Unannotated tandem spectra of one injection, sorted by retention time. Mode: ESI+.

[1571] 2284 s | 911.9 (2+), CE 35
447.3 <22>
633.4 <7>
690.4 <21>
717.2 <4>
726.1 <4>
759.5 <6>
760.5 <4>
761.5 <6>
777.4 <42>
798.4 <7>
802.4 <3>
842.1 <4>
854.4 <4>
866.0 <5>
879.8 <3>
881.1 <4>
883.5 <10>
885.0 <10>
890.6 <10>
893.9 <100>
894.7 <35>
902.7 <8>
903.6 <4>
933.3 <7>
1028.4 <8>
1046.3 <45>
1047.4 <4>
1108.8 <7>
1133.3 <18>
1163.6 <4>
1172.3 <6>
1207.6 <4>
1358.5 <10>
1376.4 <24>
1377.5 <5>
1630.6 <3>

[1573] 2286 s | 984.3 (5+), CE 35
588.5 <3>
841.0 <5>
854.2 <3>
911.0 <8>
911.7 <6>
923.5 <3>
927.8 <15>
932.3 <85>
946.4 <6>
957.2 <5>
959.4 <3>
967.8 <23>
968.8 <3>
1007.7 <6>
1013.5 <15>
1024.4 <5>
1051.1 <12>
1074.2 <5>
1076.5 <4>
1080.2 <36>
1094.5 <3>
1107.3 <4>
1113.2 <20>
1124.7 <5>
1125.5 <4>
1155.9 <6>
1175.5 <9>
1176.6 <8>
1177.5 <5>
1193.6 <18>
1194.6 <6>
1210.4 <3>
1236.7 <12>
1242.1 <10>
1242.7 <100>
1427.4 <5>

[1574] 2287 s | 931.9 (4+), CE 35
389.3 <12>
854.1 <9>
863.1 <15>
888.2 <7>
909.4 <7>
910.5 <12>
911.4 <22>
913.6 <11>
914.5 <8>
967.9 <21>
968.9 <8>
975.7 <17>
1007.9 <11>
1013.1 <6>
1013.7 <51>
1045.5 <9>
1051.3 <47>
1068.5 <8>
1074.4 <17>
1080.2 <100>
1080.8 <63>
1107.6 <14>
1113.2 <74>
1113.8 <48>
1124.6 <9>
1125.4 <18>
1144.1 <6>
1144.8 <7>
1149.9 <24>
1150.6 <58>
1155.8 <35>
1156.4 <38>
1204.7 <9>
1205.4 <16>
1210.7 <15>
1278.5 <9>

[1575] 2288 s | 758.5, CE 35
254.2 <6>
357.2 <6>
367.2 <19>
385.1 <19>
409.1 <12>
425.2 <7>
452.4 <5>
453.3 <8>
470.1 <36>
480.2 <52>
496.2 <9>
498.2 <98>
514.3 <15>
537.9 <18>
538.5 <7>
556.3 <5>
565.9 <6>
574.3 <7>
582.3 <6>
591.4 <6>
599.3 <11>
609.4 <63>
627.5 <100>
636.1 <8>
645.2 <5>
651.3 <8>
696.3 <5>
698.3 <5>
712.4 <15>
714.5 <6>
722.4 <23>
738.1 <6>
739.6 <9>
740.5 <57>
741.6 <16>
748.9 <10>

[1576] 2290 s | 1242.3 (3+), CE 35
746.5 <16>
878.5 <18>
949.7 <16>
1107.6 <52>
1108.7 <19>
1113.5 <25>
1125.0 <19>
1150.1 <28>
1156.1 <25>
1170.6 <18>
1204.3 <25>
1205.1 <48>
1206.7 <45>
1207.8 <22>
1212.7 <21>
1213.7 <17>
1224.2 <17>
1225.1 <42>
1230.7 <17>
1278.4 <20>
1279.3 <16>
1347.0 <49>
1390.4 <22>
1418.8 <31>
1419.6 <42>
1462.5 <44>
1463.4 <29>
1519.4 <48>
1520.4 <43>
1576.1 <34>
1610.8 <17>
1611.7 <20>
1619.8 <100>
1620.8 <36>
1669.2 <23>
1670.2 <18>

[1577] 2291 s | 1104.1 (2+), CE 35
933.5 <17>
934.2 <11>
940.9 <10>
946.1 <10>
974.9 <13>
983.3 <17>
989.5 <13>
990.3 <11>
998.3 <19>
1016.6 <18>
1021.8 <10>
1022.7 <11>
1030.3 <15>
1031.3 <13>
1033.5 <15>
1038.4 <17>
1039.4 <42>
1040.4 <21>
1046.7 <22>
1047.9 <65>
1054.8 <42>
1062.6 <13>
1063.9 <13>
1064.8 <10>
1067.6 <11>
1072.5 <13>
1073.4 <13>
1077.9 <21>
1079.0 <13>
1081.5 <41>
1082.2 <25>
1085.7 <34>
1086.6 <100>
1087.4 <98>
1090.3 <48>
1177.5 <10>

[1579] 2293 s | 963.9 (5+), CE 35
539.0 <2>
595.5 <1>
903.4 <22>
931.7 <1>
1042.0 <1>
1076.5 <3>
1077.6 <2>
1082.8 <2>
1094.5 <2>
1117.3 <1>
1147.2 <3>
1147.9 <6>
1151.9 <8>
1152.5 <4>
1171.8 <1>
1198.1 <1>
1203.5 <2>
1204.2 <100>
1207.5 <2>
1208.6 <1>
1241.6 <3>
1242.4 <2>
1270.8 <3>
1308.4 <2>
1309.1 <4>
1332.5 <2>

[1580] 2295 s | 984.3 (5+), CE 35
831.4 <4>
840.9 <8>
911.1 <10>
912.1 <4>
923.3 <4>
927.8 <18>
928.7 <5>
932.3 <100>
933.4 <7>
942.2 <4>
961.7 <4>
962.7 <4>
966.0 <7>
967.6 <10>
1013.6 <24>
1051.3 <14>
1076.4 <6>
1079.6 <6>
1080.3 <49>
1094.5 <4>
1095.7 <5>
1107.3 <4>
1113.1 <22>
1113.9 <4>
1124.8 <8>
1175.6 <10>
1176.6 <10>
1177.6 <7>
1193.6 <28>
1194.8 <6>
1198.9 <4>
1236.6 <14>
1237.2 <6>
1242.5 <97>
1243.2 <32>
1427.4 <4>

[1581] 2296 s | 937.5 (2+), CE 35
490.3 <2>
560.2 <3>
578.3 <11>
686.5 <100>
687.5 <17>
785.6 <17>
786.6 <4>
788.4 <9>
836.7 <6>
871.7 <2>
886.5 <65>
887.6 <14>
889.4 <7>
890.5 <2>
919.7 <3>
970.5 <9>
971.6 <3>
985.7 <14>
986.6 <5>
988.5 <25>
989.5 <7>
1071.5 <4>
1086.7 <18>
1087.7 <6>
1089.5 <6>
1090.7 <2>
1152.5 <15>
1153.6 <4>
1170.6 <21>
1171.6 <7>
1188.6 <24>
1189.6 <10>
1296.8 <36>
1297.9 <13>
1411.8 <2>
1613.8 <2>

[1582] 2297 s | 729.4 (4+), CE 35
347.4 <19>
397.7 <17>
496.0 <24>
496.8 <19>
560.6 <21>
561.5 <17>
564.7 <18>
600.3 <27>
615.7 <18>
647.9 <21>
656.7 <24>
665.1 <22>
667.4 <28>
669.6 <44>
683.9 <43>
685.3 <75>
688.3 <59>
692.6 <25>
693.4 <31>
694.2 <28>
700.6 <21>
707.7 <20>
710.7 <33>
711.4 <100>
712.4 <82>
713.1 <17>
720.0 <20>
748.4 <23>
858.6 <18>
878.5 <72>
889.7 <46>
895.8 <18>
898.2 <26>
945.8 <20>
954.3 <24>
962.4 <38>

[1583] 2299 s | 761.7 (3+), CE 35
504.5 <11>
587.7 <15>
596.7 <36>
605.4 <16>
606.0 <22>
644.6 <16>
648.0 <11>
653.3 <30>
662.2 <27>
720.0 <17>
741.6 <17>
743.7 <32>
744.5 <27>
749.8 <26>
750.4 <100>
846.6 <16>
890.5 <11>
947.9 <21>
956.2 <21>
961.6 <71>
962.7 <31>
995.8 <10>
1004.1 <29>
1012.4 <19>
1013.2 <26>
1020.4 <11>
1029.8 <12>
1052.0 <17>
1052.7 <11>
1060.2 <27>
1060.8 <45>
1061.6 <11>
1068.8 <17>
1069.5 <88>
1070.2 <27>
1074.7 <22>

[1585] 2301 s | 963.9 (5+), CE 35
539.0 <2>
547.9 <1>
595.3 <2>
893.5 <1>
903.4 <29>
931.6 <1>
1041.7 <2>
1057.6 <1>
1074.4 <1>
1076.5 <4>
1077.6 <2>
1082.7 <3>
1094.5 <2>
1095.5 <1>
1117.4 <2>
1143.6 <1>
1147.5 <8>
1148.2 <2>
1151.6 <3>
1152.3 <13>
1171.7 <1>
1172.7 <1>
1189.6 <1>
1190.6 <1>
1198.5 <1>
1203.6 <26>
1204.3 <100>
1205.5 <3>
1206.9 <2>
1207.7 <1>
1242.0 <5>
1270.8 <5>
1302.7 <1>
1308.9 <8>
1332.7 <3>
1356.1 <1>

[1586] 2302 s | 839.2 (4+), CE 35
379.7 <14>
590.4 <8>
661.7 <12>
719.3 <10>
758.5 <82>
759.5 <19>
764.8 <21>
770.7 <100>
799.1 <8>
802.4 <14>
808.3 <51>
820.7 <8>
821.8 <20>
825.2 <18>
825.9 <63>
826.6 <50>
854.5 <17>
860.4 <39>
866.3 <8>
896.5 <21>
959.0 <19>
959.7 <9>
987.6 <12>
998.7 <14>
999.3 <9>
1016.9 <23>
1077.2 <13>
1155.6 <14>
1156.5 <18>
1200.0 <85>
1200.9 <18>
1212.0 <11>
1255.3 <8>
1290.0 <14>
1298.7 <18>
1299.3 <15>

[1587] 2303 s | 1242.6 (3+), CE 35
854.2 <19>
878.5 <30>
911.4 <31>
949.5 <22>
1107.7 <44>
1125.0 <25>
1150.1 <30>
1150.7 <25>
1198.6 <100>
1204.7 <35>
1205.5 <34>
1206.6 <59>
1207.8 <24>
1212.6 <24>
1222.4 <22>
1224.6 <36>
1225.2 <33>
1278.6 <29>
1317.6 <23>
1347.4 <43>
1419.1 <49>
1419.9 <20>
1453.7 <36>
1462.1 <27>
1462.9 <29>
1519.6 <55>
1520.6 <31>
1576.1 <30>
1577.0 <27>
1610.8 <28>
1611.7 <24>
1619.5 <57>
1620.2 <65>
1620.9 <19>
1668.8 <20>
1669.7 <35>

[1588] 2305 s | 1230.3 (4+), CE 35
1080.2 <30>
1150.7 <21>
1173.3 <23>
1175.6 <23>
1176.6 <27>
1177.5 <31>
1193.4 <28>
1197.1 <47>
1198.0 <42>
1200.6 <15>
1202.3 <20>
1210.4 <15>
1212.4 <45>
1242.9 <48>
1275.7 <86>
1276.6 <17>
1304.8 <71>
1305.6 <15>
1336.7 <26>
1337.6 <18>
1343.0 <100>
1360.8 <23>
1366.6 <68>
1390.1 <15>
1443.4 <42>
1444.1 <21>
1471.7 <15>
1477.0 <19>
1477.6 <43>
1519.6 <18>
1569.3 <19>
1570.1 <16>
1596.2 <22>
1619.6 <16>
1863.3 <23>
1864.2 <16>

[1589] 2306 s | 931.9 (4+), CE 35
389.2 <6>
858.4 <8>
862.8 <10>
888.1 <5>
896.4 <11>
898.1 <10>
898.7 <8>
899.9 <8>
900.7 <5>
902.8 <6>
903.9 <5>
908.9 <6>
909.7 <9>
911.0 <16>
911.9 <9>
913.4 <21>
914.4 <32>
915.5 <9>
967.8 <19>
975.6 <20>
1013.6 <39>
1051.3 <34>
1068.9 <5>
1074.1 <13>
1074.8 <6>
1080.3 <100>
1107.6 <10>
1113.3 <78>
1125.0 <16>
1144.6 <8>
1150.3 <61>
1156.1 <38>
1198.4 <8>
1204.9 <17>
1210.8 <10>
1278.5 <6>

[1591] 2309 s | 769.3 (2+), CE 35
520.1 <6>
530.3 <8>
531.5 <8>
591.0 <4>
614.2 <6>
622.8 <4>
654.4 <8>
665.8 <8>
678.6 <5>
694.5 <10>
703.5 <10>
707.0 <4>
724.1 <5>
732.7 <9>
733.6 <4>
736.3 <4>
738.4 <8>
739.5 <7>
740.4 <7>
741.5 <5>
746.7 <7>
750.4 <33>
751.4 <100>
752.6 <21>
753.9 <6>
754.8 <7>
756.1 <4>
759.5 <19>
760.5 <10>
761.1 <4>
953.2 <4>
1000.4 <7>
1018.3 <14>
1079.3 <4>
1105.5 <4>
1348.8 <10>

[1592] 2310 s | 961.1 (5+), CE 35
604.1 <4>
653.6 <6>
746.7 <9>
903.1 <20>
903.8 <11>
911.4 <8>
912.3 <4>
928.5 <4>
929.5 <3>
935.4 <4>
938.3 <5>
945.3 <3>
1075.2 <4>
1076.4 <5>
1078.8 <3>
1079.8 <5>
1104.6 <5>
1131.9 <5>
1140.0 <5>
1140.7 <4>
1144.1 <24>
1145.1 <7>
1147.4 <5>
1148.6 <46>
1151.6 <12>
1166.8 <4>
1168.8 <12>
1172.8 <4>
1173.4 <5>
1176.6 <5>
1203.5 <19>
1204.3 <100>
1236.9 <4>
1266.3 <4>
1303.9 <6>
1304.6 <4>

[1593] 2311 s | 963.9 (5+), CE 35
604.0 <8>
604.7 <4>
653.6 <14>
746.6 <13>
747.3 <8>
810.5 <4>
853.9 <4>
854.7 <5>
902.1 <4>
903.4 <41>
911.3 <17>
912.2 <7>
938.1 <6>
941.7 <6>
946.5 <5>
950.2 <6>
1076.4 <7>
1077.7 <4>
1082.8 <6>
1094.5 <4>
1103.3 <5>
1127.0 <6>
1147.5 <9>
1148.1 <7>
1151.4 <5>
1152.2 <23>
1171.1 <5>
1171.9 <6>
1176.1 <5>
1177.0 <4>
1180.3 <5>
1203.9 <100>
1204.6 <59>
1241.6 <4>
1270.8 <5>
1308.7 <6>

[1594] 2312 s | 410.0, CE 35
156.0 <8>
170.0 <2>
178.1 <1>
184.0 <18>
186.0 <31>
198.0 <1>
200.0 <24>
210.1 <4>
232.0 <100>
264.0 <26>
265.1 <44>
266.0 <98>
280.1 <1>
286.0 <2>
294.0 <1>
296.0 <1>
324.3 <2>
350.0 <63>
368.0 <2>
390.5 <1>
391.1 <3>
392.0 <5>
393.1 <6>
400.5 <1>

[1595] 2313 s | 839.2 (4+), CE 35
379.7 <8>
590.4 <6>
596.6 <7>
605.4 <10>
653.4 <8>
661.8 <10>
758.6 <73>
759.6 <15>
764.9 <18>
770.0 <6>
770.7 <84>
802.5 <13>
808.4 <61>
821.6 <18>
822.5 <8>
826.1 <100>
854.1 <8>
854.8 <9>
860.4 <36>
866.4 <8>
881.8 <7>
896.5 <20>
932.5 <7>
955.9 <9>
987.8 <13>
998.9 <13>
1016.9 <15>
1055.3 <7>
1073.2 <6>
1077.3 <11>
1155.2 <6>
1156.0 <7>
1199.9 <25>
1255.5 <11>
1290.4 <6>
1299.0 <30>

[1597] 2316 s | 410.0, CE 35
156.0 <6>
170.1 <1>
178.1 <1>
184.1 <19>
185.9 <29>
200.0 <26>
209.9 <4>
216.0 <1>
232.0 <90>
246.1 <1>
264.0 <29>
265.0 <34>
266.0 <100>
279.9 <1>
324.0 <2>
350.0 <63>
367.4 <1>
368.2 <2>
391.0 <5>
392.0 <6>
393.0 <8>

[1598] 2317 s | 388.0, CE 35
124.0 <2>
192.1 <2>
209.9 <100>
310.0 <1>
327.9 <9>
370.0 <36>
371.1 <3>

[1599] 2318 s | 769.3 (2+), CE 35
530.4 <20>
531.3 <10>
541.8 <12>
639.8 <11>
641.3 <11>
653.5 <10>
654.6 <15>
655.7 <9>
665.9 <15>
674.9 <16>
697.1 <11>
704.8 <9>
711.4 <13>
724.5 <17>
732.0 <18>
733.0 <15>
741.5 <20>
744.9 <9>
746.6 <14>
749.1 <13>
750.3 <66>
751.2 <100>
752.1 <56>
757.3 <15>
759.3 <11>
760.0 <38>
760.9 <9>
887.8 <13>
910.8 <13>
921.7 <10>
980.0 <9>
1007.7 <10>
1014.0 <9>
1018.6 <10>
1080.6 <10>
1348.6 <12>

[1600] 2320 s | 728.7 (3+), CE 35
321.2 <4>
338.5 <6>
339.2 <5>
356.3 <7>
359.2 <12>
474.4 <4>
521.3 <7>
585.4 <7>
603.4 <9>
622.1 <26>
679.6 <7>
685.2 <6>
691.0 <16>
694.5 <11>
703.2 <4>
710.5 <12>
711.3 <21>
712.0 <7>
717.6 <39>
744.0 <6>
800.7 <36>
802.6 <12>
858.3 <23>
904.8 <4>
905.6 <5>
906.5 <6>
913.4 <8>
914.1 <8>
915.3 <100>
916.4 <7>
930.5 <7>
942.6 <5>
963.2 <5>
971.6 <91>
972.3 <73>
1126.7 <4>

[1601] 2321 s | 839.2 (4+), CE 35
379.8 <10>
605.6 <8>
652.8 <7>
661.7 <11>
755.0 <7>
758.4 <71>
759.6 <15>
764.8 <21>
770.6 <100>
775.5 <7>
802.4 <13>
808.4 <57>
821.7 <25>
822.5 <9>
825.7 <28>
826.3 <71>
854.3 <13>
860.4 <33>
866.3 <8>
896.6 <17>
955.9 <10>
959.4 <14>
987.6 <13>
998.6 <9>
999.4 <11>
1008.4 <7>
1016.9 <20>
1055.2 <10>
1073.3 <9>
1077.3 <11>
1155.2 <7>
1200.1 <21>
1255.8 <8>
1289.8 <9>
1298.8 <14>
1299.5 <15>

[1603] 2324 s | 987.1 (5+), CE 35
848.0 <5>
911.1 <7>
911.8 <8>
928.0 <21>
932.4 <69>
933.6 <3>
946.4 <4>
960.6 <4>
967.6 <15>
968.3 <12>
975.4 <4>
994.3 <4>
1013.2 <6>
1013.8 <11>
1038.0 <3>
1051.4 <13>
1074.6 <7>
1076.5 <5>
1080.2 <26>
1080.8 <13>
1107.3 <3>
1113.4 <18>
1124.7 <4>
1125.4 <4>
1156.1 <6>
1181.0 <5>
1189.5 <8>
1190.5 <7>
1191.6 <3>
1207.6 <16>
1208.6 <6>
1210.7 <4>
1236.9 <13>
1242.2 <14>
1242.9 <100>
1434.5 <3>

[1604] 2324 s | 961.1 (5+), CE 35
539.0 <2>
604.0 <4>
653.6 <6>
746.8 <6>
903.0 <13>
903.7 <13>
911.0 <3>
911.7 <4>
928.8 <4>
935.5 <3>
938.3 <4>
941.8 <2>
1041.7 <3>
1074.6 <3>
1076.5 <3>
1077.5 <3>
1079.6 <3>
1080.6 <3>
1095.8 <2>
1104.6 <3>
1122.7 <3>
1139.8 <3>
1143.7 <3>
1144.3 <9>
1147.2 <2>
1148.1 <8>
1148.8 <14>
1151.9 <2>
1168.9 <4>
1173.1 <2>
1176.8 <5>
1203.6 <3>
1204.2 <100>
1236.8 <3>
1266.1 <4>
1304.4 <6>

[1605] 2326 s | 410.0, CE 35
156.0 <7>
170.0 <2>
178.1 <1>
184.0 <17>
186.0 <30>
200.0 <24>
210.1 <4>
231.9 <96>
232.8 <1>
234.1 <2>
246.0 <1>
264.0 <27>
265.0 <37>
266.0 <100>
280.0 <2>
296.2 <1>
297.2 <1>
350.0 <64>
368.0 <1>
373.5 <1>
391.1 <5>
392.1 <7>
393.1 <6>

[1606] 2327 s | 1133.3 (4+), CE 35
1011.3 <8>
1076.1 <17>
1076.7 <12>
1080.8 <43>
1084.3 <5>
1105.5 <11>
1107.8 <11>
1108.6 <5>
1113.7 <75>
1115.0 <5>
1175.6 <21>
1176.4 <7>
1213.9 <28>
1231.8 <7>
1237.5 <34>
1261.2 <28>
1314.6 <49>
1325.7 <6>
1326.4 <10>
1342.6 <7>
1347.9 <39>
1348.6 <38>
1382.5 <7>
1402.5 <18>
1403.1 <5>
1421.9 <11>
1426.0 <27>
1426.9 <8>
1428.8 <6>
1434.7 <25>
1440.3 <76>
1441.0 <100>
1475.6 <11>
1660.8 <8>
1669.7 <93>
1670.6 <47>

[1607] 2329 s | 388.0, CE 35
124.0 <1>
192.0 <2>
192.9 <1>
210.0 <100>
309.9 <1>
328.0 <9>
369.4 <6>
370.1 <33>
371.0 <3>

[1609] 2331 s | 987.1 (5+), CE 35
848.2 <6>
895.7 <3>
911.0 <9>
911.7 <6>
927.9 <19>
932.3 <68>
933.5 <4>
944.9 <3>
946.4 <6>
959.5 <3>
962.6 <4>
967.8 <19>
968.7 <4>
975.6 <4>
994.4 <6>
1007.7 <3>
1013.4 <12>
1038.0 <6>
1051.2 <12>
1074.4 <8>
1076.4 <5>
1080.2 <35>
1094.5 <3>
1113.3 <14>
1124.6 <6>
1125.4 <6>
1155.9 <4>
1180.9 <5>
1189.5 <6>
1190.6 <6>
1207.6 <16>
1208.6 <5>
1210.2 <4>
1236.4 <6>
1237.1 <9>
1242.7 <100>

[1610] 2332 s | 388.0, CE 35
124.0 <2>
192.0 <1>
210.0 <100>
327.9 <9>
370.0 <35>
371.1 <3>

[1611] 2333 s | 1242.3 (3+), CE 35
878.6 <34>
911.0 <23>
911.7 <24>
949.6 <22>
1080.5 <20>
1107.7 <52>
1108.7 <18>
1125.0 <30>
1144.7 <21>
1150.5 <45>
1156.1 <20>
1205.1 <43>
1206.6 <49>
1207.7 <20>
1210.7 <32>
1212.6 <20>
1224.5 <19>
1225.3 <43>
1278.4 <32>
1317.7 <18>
1347.1 <38>
1418.9 <31>
1419.6 <36>
1453.8 <21>
1462.7 <75>
1493.4 <24>
1510.9 <21>
1519.6 <76>
1520.4 <47>
1576.1 <37>
1610.7 <25>
1611.7 <22>
1619.8 <100>
1620.5 <56>
1669.1 <27>
1669.9 <23>

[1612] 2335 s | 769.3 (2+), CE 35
530.3 <16>
542.7 <9>
575.3 <9>
599.8 <8>
654.3 <10>
664.9 <8>
675.7 <11>
676.7 <8>
683.6 <7>
694.5 <7>
704.8 <8>
706.5 <13>
707.1 <7>
711.1 <13>
713.0 <8>
720.9 <8>
722.8 <19>
724.0 <8>
725.1 <8>
730.0 <8>
732.5 <7>
735.3 <9>
736.7 <9>
747.5 <15>
749.1 <8>
750.3 <37>
751.3 <100>
752.3 <32>
754.2 <10>
755.0 <9>
756.9 <11>
757.9 <11>
854.2 <8>
888.8 <8>
1010.8 <8>
1018.6 <9>

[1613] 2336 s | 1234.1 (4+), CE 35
1080.4 <54>
1107.8 <12>
1113.1 <17>
1156.2 <16>
1169.7 <100>
1170.7 <32>
1176.8 <23>
1181.2 <23>
1189.9 <21>
1190.6 <13>
1206.2 <14>
1207.0 <20>
1207.7 <13>
1215.7 <13>
1216.5 <24>
1242.6 <34>
1243.3 <17>
1280.1 <38>
1280.8 <67>
1309.5 <94>
1341.6 <43>
1347.0 <37>
1347.8 <72>
1371.4 <61>
1388.8 <13>
1394.9 <41>
1442.8 <14>
1448.1 <21>
1448.7 <24>
1475.8 <12>
1482.0 <66>
1569.1 <12>
1574.3 <42>
1619.7 <22>
1863.2 <13>
1864.0 <14>

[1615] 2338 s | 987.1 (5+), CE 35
849.0 <5>
902.9 <6>
911.3 <10>
927.8 <22>
932.3 <100>
933.4 <8>
934.3 <8>
944.7 <8>
946.9 <7>
966.9 <5>
967.6 <20>
968.5 <17>
969.4 <16>
970.5 <7>
972.1 <11>
975.4 <10>
1007.6 <5>
1013.3 <13>
1013.9 <9>
1051.1 <21>
1068.0 <5>
1074.3 <12>
1076.5 <6>
1080.1 <24>
1080.8 <10>
1113.1 <21>
1114.0 <6>
1124.8 <8>
1125.8 <5>
1180.7 <5>
1189.6 <11>
1190.5 <9>
1207.6 <18>
1236.6 <16>
1242.4 <89>
1243.2 <39>

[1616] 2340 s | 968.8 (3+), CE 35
550.3 <26>
735.3 <18>
744.2 <89>
776.3 <17>
855.1 <17>
886.5 <19>
904.3 <39>
912.1 <33>
928.4 <18>
932.5 <20>
936.2 <29>
937.2 <46>
938.1 <27>
938.8 <27>
941.3 <34>
942.2 <28>
945.6 <41>
946.9 <33>
950.6 <100>
951.6 <52>
1005.8 <20>
1107.6 <21>
1121.5 <29>
1157.1 <19>
1158.1 <25>
1178.3 <36>
1185.2 <17>
1204.6 <22>
1205.6 <35>
1207.4 <24>
1210.0 <17>
1215.0 <55>
1215.9 <62>
1292.1 <20>
1418.5 <57>
1689.2 <17>

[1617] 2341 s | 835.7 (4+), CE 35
596.6 <35>
605.3 <16>
639.3 <16>
644.2 <22>
653.2 <19>
661.7 <17>
710.8 <24>
758.5 <85>
759.6 <30>
764.9 <21>
765.9 <33>
780.3 <24>
802.9 <30>
803.7 <37>
815.9 <17>
817.1 <39>
818.0 <31>
819.0 <22>
820.2 <29>
822.6 <100>
824.2 <15>
849.6 <13>
855.6 <38>
896.5 <19>
932.7 <23>
951.8 <31>
1009.0 <57>
1009.8 <67>
1013.8 <16>
1046.0 <14>
1051.4 <16>
1068.4 <14>
1077.2 <42>
1290.7 <14>
1291.7 <27>
1292.4 <13>

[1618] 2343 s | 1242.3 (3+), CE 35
741.5 <22>
746.5 <23>
878.5 <31>
911.7 <31>
949.6 <29>
1107.6 <64>
1108.7 <31>
1150.2 <47>
1156.0 <27>
1170.6 <23>
1198.8 <48>
1205.0 <71>
1205.8 <33>
1206.7 <69>
1207.8 <29>
1212.0 <27>
1224.5 <22>
1225.3 <33>
1230.7 <28>
1278.4 <48>
1317.9 <23>
1347.5 <59>
1419.1 <56>
1420.0 <30>
1453.6 <26>
1462.7 <57>
1463.4 <28>
1510.9 <32>
1519.7 <100>
1520.6 <37>
1576.7 <34>
1611.2 <48>
1619.6 <82>
1620.5 <60>
1669.0 <27>
1669.8 <30>

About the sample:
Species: Homo sapiens
Mass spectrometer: Thermo LTQ XL
Sample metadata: method: gel loaded with 2ug_Protein; treatment: exercise on treadmill; fraction: gel slice A; material: sweat; chromatography: Reversed phase; Easy-Spray PepMap 50µm x 150µm, 100Å, 2µm
Study: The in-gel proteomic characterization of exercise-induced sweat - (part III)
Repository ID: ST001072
